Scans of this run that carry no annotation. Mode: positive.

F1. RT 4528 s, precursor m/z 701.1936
m/z 157.1223 = 34 / 175.1328 = 100 / 227.2002 = 13 / 233.1745 = 45 / 285.0095 = 20 / 299.0616 = 20 / 355.0695 = 22 / 359.0282 = 18 / 447.2929 = 14 / 505.3342 = 17 / 563.3757 = 15 / 621.4174 = 15 / 679.4604 = 17 / 699.4772 = 81

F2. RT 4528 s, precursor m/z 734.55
m/z 227.2005 = 19 / 233.1744 = 100 / 234.1776 = 13 / 251.1861 = 11 / 255.2311 = 13 / 291.2153 = 22 / 309.2276 = 12 / 367.2693 = 13 / 389.2498 = 11 / 425.3109 = 10 / 505.3345 = 13 / 563.3779 = 12 / 621.4144 = 14 / 679.4572 = 13

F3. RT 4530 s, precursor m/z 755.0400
m/z 227.2003 = 32 / 233.1745 = 100 / 285.0091 = 37 / 291.2159 = 25 / 299.0608 = 34 / 355.0691 = 56 / 359.0279 = 58 / 389.2498 = 56 / 447.2916 = 63 / 505.3347 = 64 / 563.3756 = 44 / 621.4189 = 63 / 679.4600 = 53 / 737.5011 = 37

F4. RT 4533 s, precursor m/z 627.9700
m/z 175.1329 = 34 / 223.0629 = 6 / 227.2004 = 100 / 228.2038 = 13 / 233.1746 = 12 / 285.0092 = 10 / 299.0613 = 10 / 355.0698 = 15 / 359.0284 = 6 / 377.8056 = 7 / 422.8030 = 33 / 467.8013 = 11 / 481.8172 = 9 / 485.8120 = 16

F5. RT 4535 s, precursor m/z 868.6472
m/z 149.0234 = 18 / 157.1223 = 54 / 159.1377 = 10 / 175.1328 = 100 / 176.1360 = 12 / 233.1746 = 39 / 447.2913 = 13 / 505.3369 = 13 / 563.3764 = 14 / 621.4184 = 16 / 679.4611 = 17 / 737.5012 = 17 / 795.5402 = 15 / 853.5842 = 15

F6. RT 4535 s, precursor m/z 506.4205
m/z 57.0707 = 3 / 58.0659 = 2 / 59.0499 = 12 / 71.0863 = 5 / 74.0971 = 3 / 87.0446 = 5 / 88.1127 = 2 / 89.0603 = 12 / 116.1436 = 100 / 117.0912 = 2 / 117.1469 = 8 / 121.0650 = 6 / 133.0860 = 4 / 149.0233 = 12

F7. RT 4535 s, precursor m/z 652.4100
m/z 203.0927 = 47 / 225.0429 = 23 / 227.2003 = 43 / 232.1134 = 27 / 233.1746 = 100 / 261.1344 = 26 / 264.0647 = 28 / 285.0090 = 33 / 291.2155 = 26 / 299.0614 = 58 / 344.9752 = 34 / 355.0699 = 43 / 359.0278 = 60 / 383.8849 = 53

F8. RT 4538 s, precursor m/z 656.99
m/z 227.2003 = 53 / 233.1745 = 100 / 251.1848 = 15 / 291.2159 = 25 / 299.0614 = 18 / 309.2266 = 20 / 367.2678 = 19 / 389.2491 = 13 / 425.3094 = 16 / 447.2941 = 16 / 505.3319 = 17 / 563.3790 = 16 / 621.4165 = 21 / 655.3632 = 16

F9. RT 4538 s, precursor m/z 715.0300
m/z 227.2003 = 66 / 233.1745 = 100 / 234.1783 = 17 / 251.1846 = 13 / 291.2161 = 27 / 299.0617 = 10 / 309.2266 = 14 / 349.2587 = 11 / 355.0684 = 9 / 367.2692 = 18 / 425.3093 = 13 / 505.3324 = 10 / 621.4184 = 10 / 679.4622 = 13

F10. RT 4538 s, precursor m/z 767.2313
m/z 159.1379 = 12 / 173.1174 = 7 / 174.0722 = 11 / 175.1329 = 100 / 176.1363 = 11 / 185.0807 = 11 / 199.1689 = 7 / 203.0923 = 8 / 227.2004 = 10 / 233.1746 = 49 / 247.2056 = 15 / 291.2299 = 10 / 679.4632 = 7 / 765.5028 = 12

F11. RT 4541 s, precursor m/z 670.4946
m/z 149.0233 = 31 / 157.1223 = 28 / 175.1329 = 74 / 225.0428 = 26 / 227.2004 = 100 / 233.1747 = 33 / 285.0093 = 71 / 286.0099 = 21 / 299.0616 = 51 / 355.0696 = 59 / 356.0702 = 24 / 359.0280 = 43 / 360.0284 = 30 / 361.0258 = 39

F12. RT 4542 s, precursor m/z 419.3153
m/z 57.0707 = 32 / 59.0500 = 4 / 71.0863 = 65 / 72.0896 = 3 / 85.1018 = 34 / 89.0603 = 13 / 93.0705 = 3 / 121.0650 = 16 / 129.0184 = 4 / 130.1591 = 5 / 133.0861 = 5 / 149.0233 = 100 / 150.0267 = 9 / 165.0913 = 4

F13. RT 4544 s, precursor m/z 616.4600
m/z 175.1329 = 100 / 176.1362 = 11 / 177.1120 = 9 / 227.2005 = 26 / 233.1743 = 38 / 283.2624 = 7 / 313.2729 = 9 / 413.2653 = 6 / 425.7347 = 7 / 452.7211 = 7 / 453.7286 = 8 / 579.5306 = 8 / 613.9179 = 11 / 614.3425 = 67

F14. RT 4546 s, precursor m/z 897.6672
m/z 157.1223 = 51 / 175.1328 = 100 / 233.1743 = 39 / 285.0084 = 16 / 291.2159 = 12 / 299.0611 = 14 / 447.2908 = 13 / 505.3328 = 12 / 563.3776 = 13 / 621.4194 = 21 / 679.4592 = 15 / 737.4991 = 16 / 795.5437 = 20 / 853.5828 = 18

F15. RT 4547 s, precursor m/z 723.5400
m/z 233.1745 = 100 / 291.2177 = 16 / 291.2285 = 15 / 309.2268 = 14 / 331.2080 = 16 / 367.2685 = 21 / 389.2504 = 53 / 447.2924 = 54 / 505.3340 = 54 / 563.3769 = 55 / 621.4172 = 46 / 679.4605 = 56 / 680.4608 = 16 / 721.4765 = 28

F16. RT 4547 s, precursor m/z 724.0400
m/z 233.1747 = 100 / 313.1977 = 17 / 331.2084 = 18 / 367.2686 = 17 / 389.2502 = 67 / 447.2928 = 84 / 448.2943 = 14 / 505.3350 = 71 / 506.3371 = 14 / 563.3760 = 67 / 564.3803 = 16 / 621.4182 = 71 / 679.4598 = 65 / 680.4603 = 18

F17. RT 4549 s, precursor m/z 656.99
m/z 215.1639 = 11 / 227.2002 = 45 / 233.1745 = 100 / 234.1776 = 14 / 251.1849 = 14 / 291.2171 = 22 / 299.0612 = 12 / 309.2268 = 13 / 367.2701 = 14 / 389.2496 = 10 / 425.3078 = 14 / 447.2921 = 11 / 563.3745 = 12 / 655.3601 = 13

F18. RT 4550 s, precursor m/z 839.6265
m/z 117.0913 = 100 / 157.1222 = 29 / 175.1328 = 64 / 233.1745 = 23 / 389.2504 = 18 / 447.2916 = 21 / 505.3346 = 25 / 563.3756 = 22 / 621.4188 = 31 / 679.4614 = 31 / 737.5023 = 27 / 738.5050 = 8 / 795.5420 = 29 / 796.5458 = 9

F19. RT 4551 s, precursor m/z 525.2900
m/z 149.0233 = 3 / 227.2003 = 3 / 301.0591 = 3 / 377.8057 = 3 / 407.8167 = 6 / 420.8082 = 8 / 422.8031 = 15 / 425.8270 = 12 / 426.8287 = 4 / 443.8375 = 5 / 481.8164 = 8 / 482.8168 = 3 / 483.8171 = 3 / 525.2873 = 100

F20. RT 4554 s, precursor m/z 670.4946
m/z 149.0233 = 35 / 157.1222 = 37 / 175.1328 = 100 / 225.0424 = 29 / 227.2002 = 95 / 233.1745 = 43 / 285.0091 = 85 / 286.0093 = 25 / 299.0612 = 68 / 355.0693 = 72 / 356.0700 = 33 / 359.0276 = 48 / 360.0280 = 34 / 361.0256 = 44

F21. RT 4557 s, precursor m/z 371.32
m/z 111.0444 = 8 / 129.0547 = 12 / 167.0553 = 3 / 266.9982 = 3 / 268.9775 = 13 / 269.9781 = 4 / 285.0093 = 100 / 286.0096 = 27 / 287.0067 = 17 / 299.0616 = 9 / 303.0197 = 3 / 355.0694 = 22 / 356.0697 = 7 / 357.0679 = 5

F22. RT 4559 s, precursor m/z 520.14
m/z 149.0448 = 22 / 167.0553 = 16 / 177.1121 = 15 / 223.0633 = 10 / 225.0426 = 15 / 239.0946 = 8 / 281.0504 = 11 / 299.0613 = 100 / 300.0618 = 31 / 301.0590 = 18 / 344.9756 = 23 / 345.9757 = 10 / 346.9733 = 6 / 359.0282 = 10

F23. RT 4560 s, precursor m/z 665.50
m/z 227.2005 = 16 / 233.1742 = 75 / 285.0094 = 19 / 291.2158 = 20 / 355.0691 = 15 / 359.0277 = 100 / 367.2683 = 23 / 389.2498 = 22 / 447.2923 = 26 / 495.2655 = 34 / 496.2694 = 16 / 505.3333 = 21 / 563.3761 = 27 / 621.4174 = 19

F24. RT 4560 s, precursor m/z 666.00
m/z 225.0428 = 16 / 227.2001 = 15 / 233.1744 = 63 / 285.0095 = 17 / 291.2162 = 15 / 359.0279 = 100 / 360.0283 = 25 / 389.2504 = 32 / 447.2928 = 43 / 495.2657 = 22 / 496.2705 = 14 / 505.3349 = 32 / 563.3756 = 31 / 621.4185 = 26

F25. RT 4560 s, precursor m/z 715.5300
m/z 227.2003 = 84 / 233.1745 = 100 / 234.1777 = 15 / 251.1858 = 12 / 291.2162 = 24 / 309.2268 = 16 / 349.2581 = 11 / 367.2686 = 16 / 425.3115 = 11 / 447.2921 = 11 / 505.3358 = 14 / 563.3776 = 14 / 621.4187 = 15 / 679.4597 = 11

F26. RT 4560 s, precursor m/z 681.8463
m/z 157.1223 = 38 / 167.0555 = 18 / 175.1328 = 96 / 223.0633 = 23 / 225.0427 = 28 / 233.1745 = 48 / 285.0092 = 82 / 299.0612 = 39 / 355.0693 = 56 / 359.0279 = 83 / 495.2652 = 61 / 496.2691 = 27 / 551.3284 = 25 / 679.4599 = 100

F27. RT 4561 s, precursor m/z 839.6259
m/z 117.0912 = 100 / 118.0947 = 4 / 157.1223 = 36 / 159.1378 = 8 / 175.1327 = 65 / 176.1358 = 4 / 227.2004 = 11 / 233.1740 = 25 / 291.2154 = 8 / 505.3342 = 10 / 563.3737 = 7 / 621.4174 = 4 / 679.4586 = 9 / 737.5032 = 9

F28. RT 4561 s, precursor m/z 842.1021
m/z 117.0912 = 100 / 157.1222 = 32 / 175.1327 = 58 / 389.2503 = 34 / 447.2924 = 38 / 505.3343 = 42 / 563.3756 = 47 / 621.4178 = 55 / 679.4590 = 44 / 680.4627 = 18 / 737.5007 = 46 / 738.5049 = 22 / 795.5418 = 49 / 796.5424 = 20

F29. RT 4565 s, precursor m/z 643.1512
m/z 133.0859 = 13 / 157.1222 = 34 / 175.1329 = 75 / 233.1744 = 38 / 253.1407 = 46 / 413.2657 = 32 / 425.7358 = 23 / 447.2918 = 14 / 452.7206 = 14 / 453.7283 = 13 / 469.7246 = 24 / 505.3340 = 18 / 621.4168 = 16 / 641.4338 = 100

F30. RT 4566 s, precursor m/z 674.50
m/z 227.2003 = 100 / 228.2041 = 22 / 233.1745 = 59 / 234.1776 = 6 / 251.1843 = 6 / 283.2625 = 6 / 291.2148 = 12 / 299.0612 = 8 / 309.2277 = 8 / 367.2674 = 6 / 418.9937 = 6 / 425.7354 = 7 / 452.7245 = 9 / 453.7274 = 6

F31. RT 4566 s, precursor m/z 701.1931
m/z 157.1222 = 23 / 175.1328 = 53 / 227.2004 = 15 / 233.1743 = 28 / 285.0090 = 12 / 299.0611 = 13 / 355.0693 = 15 / 359.0281 = 12 / 447.2916 = 13 / 505.3338 = 12 / 563.3759 = 11 / 621.4175 = 14 / 679.4592 = 14 / 699.4766 = 100

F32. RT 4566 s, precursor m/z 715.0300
m/z 227.2003 = 100 / 228.2031 = 7 / 233.1746 = 33 / 251.1850 = 6 / 283.2636 = 7 / 291.2167 = 9 / 299.0601 = 6 / 355.0672 = 7 / 367.2689 = 6 / 540.6483 = 12 / 542.6656 = 6 / 558.6579 = 6 / 679.4611 = 7 / 713.5115 = 6

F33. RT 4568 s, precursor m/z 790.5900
m/z 227.2010 = 14 / 233.1745 = 100 / 234.1778 = 16 / 291.2156 = 25 / 299.0612 = 15 / 309.2263 = 11 / 309.2783 = 12 / 349.2586 = 10 / 355.0687 = 10 / 367.2683 = 12 / 563.3749 = 10 / 621.4155 = 10 / 737.4966 = 12 / 788.0453 = 19

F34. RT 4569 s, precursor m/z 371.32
m/z 111.0443 = 15 / 129.0547 = 21 / 133.0859 = 7 / 147.0652 = 4 / 167.0559 = 4 / 266.9976 = 4 / 268.9774 = 12 / 285.0092 = 100 / 286.0096 = 29 / 287.0066 = 16 / 299.0613 = 7 / 355.0694 = 21 / 356.0698 = 9 / 357.0677 = 5

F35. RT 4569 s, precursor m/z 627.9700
m/z 175.1328 = 39 / 227.2003 = 100 / 228.2038 = 14 / 233.1745 = 16 / 285.0088 = 6 / 299.0616 = 9 / 355.0694 = 11 / 359.0277 = 6 / 377.8058 = 7 / 420.8080 = 5 / 422.8031 = 30 / 467.8015 = 10 / 481.8161 = 12 / 485.8120 = 13

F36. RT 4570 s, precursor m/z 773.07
m/z 233.1745 = 100 / 291.2157 = 18 / 299.0608 = 17 / 309.2269 = 15 / 355.0706 = 28 / 359.0263 = 18 / 367.2688 = 22 / 383.2031 = 16 / 425.3101 = 14 / 447.2943 = 20 / 505.3326 = 15 / 621.4180 = 15 / 679.4592 = 22 / 771.4841 = 60

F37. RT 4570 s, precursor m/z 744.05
m/z 225.0424 = 21 / 233.1744 = 50 / 285.0090 = 54 / 299.0614 = 100 / 300.0621 = 44 / 301.0591 = 30 / 344.9758 = 22 / 355.0692 = 48 / 359.0281 = 51 / 360.0287 = 27 / 361.0249 = 23 / 447.2915 = 19 / 621.4144 = 19 / 737.5038 = 24

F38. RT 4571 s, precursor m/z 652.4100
m/z 203.0928 = 28 / 223.0630 = 24 / 225.0423 = 26 / 227.2005 = 50 / 233.1744 = 100 / 239.0947 = 26 / 263.0806 = 21 / 268.9579 = 21 / 285.0090 = 28 / 291.2171 = 22 / 299.0608 = 35 / 355.0682 = 28 / 359.0277 = 48 / 383.8857 = 28

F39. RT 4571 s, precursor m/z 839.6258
m/z 117.0912 = 100 / 157.1223 = 32 / 159.1378 = 8 / 175.1328 = 65 / 227.2007 = 10 / 233.1743 = 25 / 389.2496 = 7 / 447.2896 = 10 / 505.3364 = 11 / 563.3768 = 12 / 621.4180 = 10 / 679.4578 = 15 / 737.4988 = 15 / 795.5406 = 10

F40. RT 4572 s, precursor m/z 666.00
m/z 225.0428 = 18 / 227.1998 = 19 / 233.1744 = 71 / 285.0094 = 22 / 291.2160 = 16 / 359.0279 = 100 / 360.0280 = 23 / 389.2500 = 47 / 447.2920 = 52 / 495.2642 = 25 / 496.2686 = 17 / 505.3332 = 44 / 563.3760 = 41 / 621.4180 = 36

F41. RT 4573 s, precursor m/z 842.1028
m/z 117.0912 = 100 / 157.1222 = 34 / 175.1327 = 62 / 233.1741 = 23 / 389.2497 = 32 / 447.2917 = 42 / 505.3344 = 42 / 563.3757 = 43 / 621.4178 = 42 / 679.4592 = 40 / 680.4634 = 19 / 737.5012 = 43 / 738.5043 = 18 / 795.5432 = 40

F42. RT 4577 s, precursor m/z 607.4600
m/z 175.1328 = 100 / 176.1364 = 10 / 177.1121 = 32 / 233.1743 = 45 / 285.0093 = 32 / 291.2161 = 10 / 355.0692 = 33 / 359.0278 = 20 / 389.2510 = 14 / 426.7977 = 16 / 447.2912 = 17 / 505.3349 = 13 / 563.3767 = 16 / 605.3859 = 17

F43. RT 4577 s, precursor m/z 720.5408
m/z 157.1222 = 44 / 159.1379 = 11 / 175.1327 = 100 / 176.1361 = 8 / 233.1743 = 51 / 247.2054 = 13 / 291.2295 = 10 / 389.2505 = 16 / 447.2920 = 23 / 505.3339 = 24 / 563.3755 = 22 / 621.4182 = 24 / 679.4590 = 24 / 680.4623 = 8

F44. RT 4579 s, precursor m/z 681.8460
m/z 157.1222 = 23 / 175.1328 = 60 / 233.1745 = 30 / 285.0092 = 24 / 355.0694 = 18 / 359.0280 = 30 / 447.2921 = 21 / 495.2655 = 50 / 496.2689 = 21 / 505.3341 = 22 / 551.3278 = 18 / 563.3758 = 21 / 621.4186 = 23 / 679.4596 = 100

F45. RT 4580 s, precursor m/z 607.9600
m/z 175.1327 = 100 / 177.1120 = 47 / 233.1741 = 42 / 239.0947 = 14 / 285.0091 = 45 / 299.0609 = 21 / 355.0695 = 59 / 356.0692 = 12 / 359.0277 = 22 / 389.2502 = 27 / 426.7961 = 15 / 447.2918 = 30 / 505.3332 = 29 / 563.3759 = 19

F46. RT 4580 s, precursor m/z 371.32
m/z 111.0443 = 11 / 129.0546 = 14 / 133.0859 = 4 / 147.0650 = 3 / 266.9986 = 4 / 268.9774 = 13 / 269.9777 = 3 / 285.0091 = 100 / 286.0093 = 27 / 287.0067 = 17 / 299.0611 = 9 / 355.0692 = 20 / 356.0697 = 7 / 357.0672 = 5

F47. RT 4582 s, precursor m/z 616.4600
m/z 174.0717 = 9 / 175.1328 = 100 / 176.1363 = 11 / 177.1119 = 7 / 227.2003 = 18 / 233.1743 = 44 / 251.1853 = 7 / 283.2628 = 9 / 291.2146 = 10 / 309.2262 = 7 / 313.2733 = 9 / 425.7356 = 7 / 579.5356 = 9 / 614.3430 = 81

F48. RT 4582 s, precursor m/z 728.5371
m/z 157.1221 = 43 / 175.1327 = 100 / 233.1743 = 43 / 299.0614 = 15 / 389.2499 = 28 / 447.2921 = 32 / 448.2964 = 14 / 505.3338 = 28 / 563.3752 = 26 / 564.3798 = 14 / 621.4174 = 26 / 622.4224 = 14 / 679.4583 = 21 / 680.4625 = 15

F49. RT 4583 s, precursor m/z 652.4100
m/z 225.0425 = 17 / 227.2003 = 24 / 233.1744 = 100 / 234.1783 = 15 / 239.0947 = 25 / 285.0074 = 28 / 291.2145 = 18 / 299.0606 = 54 / 344.9752 = 34 / 355.0692 = 50 / 359.0280 = 41 / 367.2693 = 21 / 415.0362 = 16 / 460.9537 = 22

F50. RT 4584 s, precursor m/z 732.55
m/z 233.1745 = 100 / 291.2151 = 24 / 299.0608 = 20 / 309.2269 = 7 / 355.0695 = 8 / 359.0278 = 8 / 367.2693 = 7 / 420.9934 = 7 / 447.2905 = 6 / 563.3779 = 17 / 564.3858 = 7 / 679.4637 = 9 / 730.0027 = 28 / 730.4995 = 7

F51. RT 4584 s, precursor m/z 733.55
m/z 227.2005 = 8 / 233.1744 = 100 / 234.1777 = 12 / 251.1856 = 10 / 291.2165 = 20 / 309.2266 = 12 / 349.2572 = 12 / 367.2695 = 12 / 447.2902 = 11 / 505.3339 = 14 / 563.3752 = 10 / 621.4185 = 13 / 679.4564 = 15 / 733.5423 = 8

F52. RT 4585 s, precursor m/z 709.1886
m/z 149.0234 = 16 / 157.1222 = 44 / 159.1380 = 10 / 174.0718 = 17 / 175.0698 = 8 / 175.1328 = 100 / 176.1359 = 10 / 203.0927 = 13 / 227.2003 = 63 / 228.2036 = 11 / 232.1134 = 9 / 233.1737 = 47 / 291.2159 = 12 / 707.4860 = 32

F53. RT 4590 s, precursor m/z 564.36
m/z 172.0942 = 15 / 175.1330 = 10 / 177.1121 = 34 / 389.8065 = 11 / 403.7859 = 9 / 407.8166 = 68 / 413.2664 = 17 / 423.8328 = 18 / 425.8271 = 98 / 426.7903 = 10 / 443.8379 = 24 / 463.8058 = 15 / 479.8206 = 12 / 481.8165 = 100

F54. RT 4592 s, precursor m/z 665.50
m/z 227.2002 = 16 / 233.1742 = 76 / 285.0091 = 21 / 291.2160 = 18 / 359.0281 = 100 / 367.2679 = 17 / 389.2500 = 23 / 447.2928 = 31 / 495.2655 = 47 / 496.2679 = 19 / 505.3346 = 30 / 563.3776 = 24 / 621.4178 = 27 / 663.4470 = 22

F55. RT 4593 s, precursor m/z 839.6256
m/z 117.0912 = 100 / 157.1222 = 32 / 175.1327 = 64 / 176.1365 = 7 / 227.1995 = 9 / 233.1743 = 24 / 389.2487 = 9 / 447.2926 = 10 / 505.3342 = 13 / 563.3746 = 12 / 621.4186 = 14 / 679.4612 = 13 / 737.5010 = 15 / 795.5407 = 14

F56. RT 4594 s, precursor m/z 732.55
m/z 233.1745 = 100 / 251.1846 = 15 / 291.2164 = 24 / 299.0618 = 20 / 355.0687 = 21 / 359.0272 = 19 / 389.2508 = 17 / 447.2930 = 27 / 505.3351 = 23 / 563.3774 = 25 / 621.4175 = 18 / 679.4622 = 19 / 730.0011 = 34 / 730.5040 = 22

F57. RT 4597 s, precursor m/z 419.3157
m/z 57.0707 = 31 / 59.0500 = 3 / 71.0863 = 68 / 72.0896 = 4 / 85.1018 = 35 / 89.0603 = 11 / 121.0650 = 11 / 129.0184 = 3 / 130.1593 = 3 / 133.0859 = 3 / 149.0233 = 100 / 150.0267 = 9 / 165.0910 = 3 / 185.0809 = 2

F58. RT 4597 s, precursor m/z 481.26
m/z 133.0859 = 2 / 149.0233 = 14 / 150.0266 = 1 / 157.1222 = 1 / 167.0338 = 2 / 227.2003 = 1 / 253.1408 = 4 / 381.7999 = 1 / 407.8159 = 2 / 422.8034 = 1 / 425.8273 = 3 / 426.8285 = 1 / 479.2567 = 1 / 481.2614 = 100

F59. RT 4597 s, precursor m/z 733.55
m/z 215.1636 = 8 / 233.1744 = 100 / 234.1779 = 12 / 251.1852 = 12 / 291.2160 = 22 / 309.2269 = 13 / 349.2581 = 12 / 367.2678 = 13 / 425.3136 = 9 / 505.3350 = 7 / 563.3749 = 8 / 621.4171 = 8 / 679.4576 = 8 / 733.5396 = 9

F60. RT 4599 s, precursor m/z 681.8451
m/z 157.1222 = 9 / 175.1327 = 24 / 233.1744 = 12 / 285.0095 = 9 / 355.0693 = 6 / 359.0277 = 9 / 447.2923 = 7 / 495.2651 = 25 / 496.2689 = 9 / 505.3339 = 6 / 551.3298 = 11 / 563.3757 = 7 / 621.4211 = 6 / 679.4595 = 100

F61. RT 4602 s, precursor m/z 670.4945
m/z 149.0233 = 37 / 157.1222 = 25 / 175.1328 = 63 / 227.2002 = 100 / 233.1745 = 27 / 285.0090 = 40 / 299.0612 = 35 / 355.0695 = 36 / 359.0279 = 26 / 360.0280 = 17 / 361.0256 = 23 / 389.2505 = 19 / 447.2922 = 22 / 505.3337 = 17

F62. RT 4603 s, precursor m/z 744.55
m/z 233.1745 = 100 / 285.0091 = 51 / 299.0613 = 87 / 300.0619 = 44 / 301.0590 = 38 / 355.0693 = 50 / 359.0281 = 52 / 389.2491 = 35 / 447.2922 = 40 / 505.3349 = 42 / 563.3757 = 39 / 621.4179 = 42 / 679.4600 = 39 / 737.5007 = 48

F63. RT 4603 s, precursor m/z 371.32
m/z 111.0443 = 14 / 129.0547 = 20 / 133.0859 = 6 / 147.0653 = 3 / 167.0556 = 3 / 266.9984 = 3 / 268.9775 = 12 / 285.0092 = 100 / 286.0095 = 28 / 287.0069 = 17 / 299.0611 = 9 / 355.0693 = 20 / 356.0694 = 7 / 357.0676 = 4

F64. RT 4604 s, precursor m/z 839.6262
m/z 117.0912 = 100 / 157.1222 = 34 / 175.1328 = 61 / 176.1356 = 7 / 227.2006 = 8 / 233.1747 = 23 / 389.2511 = 7 / 447.2946 = 8 / 505.3351 = 12 / 563.3761 = 9 / 621.4197 = 10 / 679.4590 = 11 / 737.5016 = 10 / 795.5417 = 10

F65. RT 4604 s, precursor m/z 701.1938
m/z 149.0233 = 15 / 157.1223 = 37 / 159.1379 = 11 / 175.1328 = 100 / 227.2004 = 13 / 233.1745 = 52 / 291.2162 = 13 / 389.2506 = 13 / 447.2925 = 20 / 505.3344 = 25 / 563.3764 = 24 / 621.4178 = 24 / 679.4591 = 25 / 699.4760 = 82

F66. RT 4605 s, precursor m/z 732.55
m/z 233.1743 = 100 / 234.1782 = 9 / 251.1855 = 8 / 255.2304 = 7 / 291.2153 = 18 / 309.2288 = 8 / 309.2774 = 8 / 447.2896 = 17 / 505.3358 = 8 / 563.3750 = 16 / 621.4142 = 9 / 679.4537 = 9 / 729.9938 = 10 / 730.5046 = 21

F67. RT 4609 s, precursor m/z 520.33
m/z 149.0447 = 21 / 167.0554 = 14 / 177.1121 = 22 / 223.0630 = 10 / 225.0429 = 13 / 239.0950 = 7 / 281.0501 = 11 / 299.0612 = 100 / 300.0620 = 31 / 301.0589 = 17 / 344.9760 = 25 / 345.9763 = 9 / 346.9727 = 7 / 359.0284 = 10

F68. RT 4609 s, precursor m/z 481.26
m/z 133.0859 = 3 / 149.0233 = 42 / 150.0266 = 4 / 167.0338 = 6 / 227.2004 = 2 / 253.1409 = 2 / 280.8132 = 1 / 299.0614 = 1 / 308.8078 = 2 / 363.7888 = 1 / 381.7995 = 2 / 407.8165 = 2 / 425.8268 = 3 / 481.2615 = 100

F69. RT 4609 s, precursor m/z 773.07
m/z 233.1745 = 100 / 234.1785 = 17 / 251.1850 = 11 / 285.0090 = 19 / 291.2161 = 22 / 299.0605 = 20 / 309.2266 = 13 / 355.0702 = 29 / 359.0276 = 19 / 367.2688 = 15 / 383.2048 = 16 / 425.3108 = 11 / 679.4558 = 14 / 771.4870 = 34

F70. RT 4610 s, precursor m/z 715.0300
m/z 215.1639 = 12 / 227.2004 = 90 / 233.1745 = 100 / 234.1782 = 14 / 251.1853 = 13 / 291.2159 = 25 / 309.2266 = 15 / 349.2595 = 11 / 367.2687 = 20 / 425.3101 = 13 / 447.2903 = 10 / 505.3317 = 10 / 621.4201 = 12 / 679.4553 = 11

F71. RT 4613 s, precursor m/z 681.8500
m/z 157.1221 = 15 / 175.1327 = 44 / 233.1743 = 21 / 285.0091 = 17 / 355.0695 = 13 / 359.0277 = 22 / 447.2919 = 11 / 495.2652 = 35 / 496.2683 = 14 / 505.3337 = 11 / 551.3277 = 16 / 563.3759 = 11 / 621.4177 = 12 / 679.4590 = 100

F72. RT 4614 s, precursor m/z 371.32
m/z 111.0443 = 18 / 129.0546 = 25 / 133.0858 = 6 / 147.0650 = 5 / 266.9983 = 4 / 268.9773 = 13 / 269.9776 = 3 / 285.0091 = 100 / 286.0094 = 27 / 287.0067 = 16 / 299.0611 = 9 / 355.0693 = 20 / 356.0697 = 8 / 357.0680 = 5

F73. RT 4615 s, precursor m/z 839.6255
m/z 117.0913 = 100 / 118.0946 = 8 / 157.1222 = 35 / 159.1380 = 8 / 175.1329 = 56 / 227.2007 = 8 / 233.1746 = 21 / 447.2929 = 9 / 505.3359 = 10 / 563.3756 = 10 / 621.4158 = 9 / 679.4600 = 13 / 737.5004 = 11 / 795.5430 = 11

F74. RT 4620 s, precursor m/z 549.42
m/z 157.1223 = 49 / 175.1329 = 100 / 177.1120 = 18 / 219.2106 = 29 / 221.9608 = 37 / 233.1743 = 44 / 237.2210 = 18 / 239.9714 = 29 / 265.9623 = 14 / 266.9582 = 29 / 305.1376 = 22 / 426.7968 = 15 / 447.2927 = 17 / 547.3488 = 23

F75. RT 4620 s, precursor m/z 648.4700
m/z 203.0925 = 39 / 227.2004 = 22 / 232.1134 = 26 / 233.1743 = 100 / 291.2158 = 25 / 309.2273 = 19 / 381.7993 = 22 / 408.7865 = 28 / 425.7350 = 20 / 426.7969 = 52 / 441.2902 = 34 / 447.2925 = 19 / 505.3346 = 19 / 563.3761 = 20

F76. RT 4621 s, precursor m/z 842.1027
m/z 117.0913 = 100 / 149.0231 = 17 / 157.1222 = 31 / 175.1328 = 62 / 233.1733 = 19 / 389.2506 = 30 / 447.2923 = 32 / 505.3348 = 32 / 563.3761 = 39 / 621.4194 = 36 / 679.4590 = 39 / 680.4629 = 19 / 737.5005 = 40 / 795.5436 = 35

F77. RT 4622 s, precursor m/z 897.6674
m/z 157.1223 = 45 / 159.1378 = 12 / 175.1328 = 100 / 233.1747 = 31 / 389.2495 = 9 / 447.2924 = 17 / 496.3282 = 10 / 505.3332 = 14 / 563.3769 = 16 / 621.4127 = 16 / 679.4553 = 22 / 737.5029 = 20 / 795.5477 = 29 / 853.5802 = 22

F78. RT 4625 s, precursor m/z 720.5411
m/z 157.1223 = 38 / 159.1379 = 9 / 175.1328 = 100 / 184.0733 = 14 / 233.1745 = 48 / 247.2054 = 13 / 291.2296 = 11 / 389.2502 = 15 / 447.2923 = 18 / 505.3338 = 20 / 563.3763 = 22 / 621.4178 = 22 / 679.4601 = 25 / 680.4645 = 9

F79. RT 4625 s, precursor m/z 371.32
m/z 111.0444 = 9 / 129.0547 = 13 / 167.0553 = 3 / 266.9982 = 4 / 268.9777 = 12 / 269.9780 = 3 / 285.0093 = 100 / 286.0094 = 28 / 287.0069 = 16 / 299.0612 = 9 / 303.0195 = 3 / 355.0694 = 23 / 356.0703 = 8 / 357.0683 = 5

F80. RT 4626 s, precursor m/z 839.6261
m/z 117.0913 = 100 / 157.1223 = 31 / 175.1329 = 62 / 176.1362 = 8 / 227.2010 = 8 / 233.1743 = 25 / 389.2498 = 7 / 447.2922 = 9 / 505.3325 = 8 / 563.3765 = 8 / 621.4172 = 9 / 679.4550 = 9 / 737.5054 = 10 / 795.5468 = 8

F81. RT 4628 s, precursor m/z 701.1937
m/z 149.0233 = 19 / 157.1223 = 38 / 175.1328 = 100 / 227.2003 = 19 / 233.1746 = 51 / 299.0612 = 17 / 355.0703 = 15 / 389.2506 = 18 / 447.2922 = 27 / 505.3338 = 28 / 563.3762 = 29 / 621.4179 = 31 / 679.4599 = 31 / 699.4763 = 90

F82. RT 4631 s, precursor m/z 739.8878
m/z 157.1223 = 35 / 167.0553 = 16 / 175.1329 = 97 / 233.1746 = 48 / 299.0614 = 71 / 344.9760 = 16 / 359.0280 = 31 / 389.2506 = 14 / 447.2928 = 21 / 505.3347 = 21 / 563.3768 = 21 / 621.4185 = 24 / 679.4601 = 21 / 737.5020 = 100

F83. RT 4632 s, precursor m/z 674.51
m/z 227.2003 = 100 / 228.2039 = 19 / 233.1743 = 56 / 283.2631 = 7 / 291.2155 = 14 / 367.2696 = 7 / 389.2508 = 8 / 425.7345 = 8 / 447.2923 = 11 / 452.7228 = 12 / 505.3307 = 9 / 563.3729 = 10 / 621.4183 = 10 / 671.9586 = 15

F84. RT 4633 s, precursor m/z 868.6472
m/z 149.0231 = 12 / 157.1223 = 54 / 159.1375 = 11 / 175.1328 = 100 / 233.1747 = 34 / 389.2495 = 9 / 447.2922 = 9 / 505.3340 = 12 / 563.3776 = 15 / 621.4164 = 11 / 679.4643 = 15 / 737.5011 = 10 / 795.5462 = 12 / 853.5888 = 14

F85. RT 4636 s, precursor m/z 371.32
m/z 111.0443 = 13 / 129.0547 = 17 / 133.0860 = 3 / 147.0652 = 3 / 167.0552 = 3 / 266.9984 = 3 / 268.9777 = 13 / 285.0092 = 100 / 286.0095 = 27 / 287.0067 = 17 / 299.0613 = 8 / 355.0694 = 20 / 356.0699 = 7 / 357.0674 = 5

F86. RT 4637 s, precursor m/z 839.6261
m/z 117.0913 = 100 / 118.0947 = 8 / 157.1222 = 33 / 159.1380 = 7 / 175.1329 = 64 / 227.2000 = 10 / 233.1745 = 26 / 389.2518 = 4 / 447.2917 = 8 / 505.3335 = 8 / 563.3752 = 13 / 679.4634 = 13 / 737.5073 = 12 / 795.5444 = 10

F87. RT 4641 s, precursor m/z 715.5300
m/z 227.2004 = 100 / 228.2037 = 14 / 233.1745 = 79 / 234.1778 = 11 / 291.2170 = 20 / 309.2266 = 14 / 367.2688 = 15 / 447.2924 = 11 / 505.3349 = 11 / 540.6476 = 16 / 558.6578 = 11 / 563.3757 = 10 / 621.4186 = 11 / 679.4603 = 10

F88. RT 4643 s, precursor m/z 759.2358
m/z 157.1222 = 34 / 175.1328 = 100 / 227.2002 = 27 / 233.1745 = 58 / 285.0090 = 16 / 299.0611 = 25 / 359.0283 = 19 / 447.2923 = 22 / 505.3335 = 23 / 563.3762 = 22 / 621.4177 = 24 / 679.4587 = 25 / 737.5034 = 21 / 757.5186 = 73

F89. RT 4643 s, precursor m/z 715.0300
m/z 227.2003 = 100 / 233.1745 = 53 / 234.1781 = 9 / 251.1851 = 8 / 264.0651 = 6 / 283.2626 = 7 / 291.2168 = 12 / 309.2269 = 9 / 367.2679 = 11 / 514.6681 = 6 / 524.6517 = 9 / 540.6479 = 19 / 542.6644 = 9 / 558.6575 = 9

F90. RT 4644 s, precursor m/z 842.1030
m/z 117.0912 = 100 / 149.0233 = 39 / 157.1221 = 31 / 175.1328 = 65 / 233.1741 = 25 / 389.2498 = 39 / 447.2927 = 54 / 505.3335 = 61 / 563.3765 = 58 / 621.4181 = 58 / 679.4597 = 54 / 680.4627 = 24 / 737.5018 = 48 / 795.5428 = 48

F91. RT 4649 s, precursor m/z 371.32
m/z 111.0444 = 9 / 129.0547 = 13 / 133.0859 = 4 / 167.0553 = 3 / 266.9983 = 3 / 268.9777 = 13 / 285.0093 = 100 / 286.0096 = 26 / 287.0068 = 16 / 299.0612 = 8 / 303.0191 = 3 / 355.0695 = 18 / 356.0699 = 6 / 357.0675 = 4

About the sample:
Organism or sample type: Theonella swinhoei
Mass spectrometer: Q Exactive
Preparation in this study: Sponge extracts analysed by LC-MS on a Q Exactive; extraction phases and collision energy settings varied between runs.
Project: Theonella swinhoei (white chemotype)
Repository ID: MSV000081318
